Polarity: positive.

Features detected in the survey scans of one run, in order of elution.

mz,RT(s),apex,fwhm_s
849.504,1041,3.9e1,8
190.957,1042,4.6e1,26
933.513,1042,3.0e1,6
763.507,1043,6.8e1,4
664.458,1043,3.9e1,5
860.660,1044,2.3e1,4
816.637,1045,3.3e1,4
606.290,1045,3.3e1,6
750.514,1046,2.8e1,6
569.443,1046,1.0e2,2
740.483,1046,9.6e1,3
857.414,1046,9.3e1,5
700.459,1046,7.1e1,4
660.427,1046,5.4e1,3
658.411,1046,5.3e1,4
501.351,1046,5.0e1,4
745.439,1046,4.0e1,4
142.095,1046,3.4e1,7
761.430,1046,3.1e1,4
484.381,1046,2.7e1,19
698.447,1047,9.9e1,3
722.425,1047,5.7e1,3
543.393,1047,5.3e1,6
720.405,1047,4.7e1,3
461.319,1047,3.6e1,3
703.394,1047,2.9e1,5
124.085,1047,2.4e1,10
975.545,1047,2.3e1,5
102.074,1047,6.9e1,15
728.580,1047,3.4e1,4
789.476,1048,3.9e1,7
731.450,1048,6.2e1,5
634.395,1048,2.7e1,4
269.170,1048,2.4e1,4
748.445,1049,9.4e1,6
795.565,1049,7.1e1,5
490.361,1049,4.4e1,4
507.361,1049,3.6e1,7
776.517,1049,3.2e1,5
607.297,1049,5.5e1,6
